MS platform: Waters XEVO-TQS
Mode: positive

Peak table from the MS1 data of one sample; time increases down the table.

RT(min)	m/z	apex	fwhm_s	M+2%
8.34	499.566	4.5e7	43	-
8.38	788.115	1.0e8	16	-
8.38	832.288	1.0e8	14	-
8.38	521.334	5.3e7	86	-
8.38	499.374	4.9e7	57	-
8.38	543.615	4.7e7	55	-
8.38	521.206	4.5e7	39	-
8.38	521.654	4.5e7	55	-
8.38	499.246	3.6e7	37	-
8.41	536.188	1.0e8	14	-
8.41	656.808	9.9e7	98	-
8.41	656.103	9.8e7	88	-
8.41	536.316	9.3e7	12	-
8.41	536.252	9.1e7	14	-
8.41	656.871	8.7e7	98	-
8.41	656.039	8.6e7	90	-
8.41	657.128	8.2e7	96	-
8.41	536.380	8.1e7	10	-
8.41	657.256	7.2e7	94	-
8.41	536.444	6.6e7	10	-
8.41	657.320	6.5e7	92	-
8.41	655.975	6.3e7	92	-
8.41	657.448	6.0e7	57	-
8.41	657.384	5.9e7	92	-
8.41	657.512	5.6e7	55	-
8.41	657.640	4.9e7	55	-
8.41	655.911	4.7e7	57	-
8.41	657.576	4.4e7	55	-
8.41	499.438	4.4e7	49	-
8.41	657.704	4.4e7	55	-
8.41	499.310	4.2e7	45	-
8.41	551.298	4.2e7	16	-
8.41	521.142	4.1e7	41	-
8.41	551.618	3.8e7	12	-
8.45	543.679	4.7e7	51	-
8.45	655.847	3.7e7	53	-
8.45	587.535	3.4e7	18	-
8.48	521.526	5.8e7	98	-
8.48	499.630	4.0e7	39	-
8.48	145.661	3.9e7	14	-
8.48	760.778	3.8e7	63	-
8.48	776.591	3.7e7	18	-
8.51	543.167	3.8e7	22	-
8.51	146.238	3.1e7	12	-
8.55	363.444	4.8e7	59	-
8.55	804.760	4.4e7	67	-
8.55	521.719	4.1e7	41	-
8.55	805.464	4.0e7	16	-
8.55	805.144	4.0e7	55	-
8.55	565.191	3.6e7	10	-
8.55	761.290	3.6e7	47	-
8.55	805.592	3.5e7	8	-
8.55	732.417	3.5e7	16	-
8.58	145.597	4.1e7	18	-
8.58	145.725	4.0e7	16	-
8.58	804.824	4.0e7	57	-
8.58	543.743	3.9e7	37	-
8.58	521.783	3.9e7	37	-
8.58	805.080	3.7e7	57	-
8.58	849.510	3.5e7	12	-
8.58	732.353	3.5e7	8	-
8.58	849.126	3.4e7	10	-
8.58	717.052	3.4e7	12	-
8.58	820.701	3.3e7	10	-
8.62	803.992	4.1e7	63	-
8.62	805.272	3.8e7	12	-
8.62	849.318	3.7e7	14	-
8.62	805.208	3.6e7	61	-
8.62	759.946	3.6e7	12	-
8.62	627.933	3.5e7	16	-
8.62	761.162	3.5e7	12	-
8.62	849.382	3.3e7	12	-
8.65	543.423	5.5e7	98	-
8.68	521.270	4.6e7	96	-
8.82	551.938	7.6e7	18	-
8.82	565.703	7.2e7	37	-
8.85	565.511	9.3e7	33	-
8.85	565.447	8.5e7	35	-
8.85	565.575	8.4e7	33	-
8.85	565.383	8.3e7	35	-
8.85	565.319	8.1e7	33	-
8.85	565.639	8.0e7	27	-
8.85	565.191	6.7e7	29	-
8.85	565.767	6.7e7	16	-
8.85	565.255	6.5e7	37	-
8.85	565.127	6.3e7	24	-
8.85	565.831	5.9e7	24	-
8.85	543.487	5.4e7	98	-
8.85	543.295	4.5e7	84	-
8.89	543.551	4.6e7	98	-
8.89	820.189	4.4e7	22	-
8.89	788.371	4.4e7	29	-
8.92	543.359	5.3e7	100	-
8.92	521.398	5.3e7	96	-
8.92	804.760	4.7e7	27	-
8.92	521.142	4.0e7	24	-
8.92	832.545	4.0e7	29	-
8.92	543.743	3.9e7	22	-
8.92	584.462	3.8e7	18	-
8.92	761.354	3.8e7	27	-
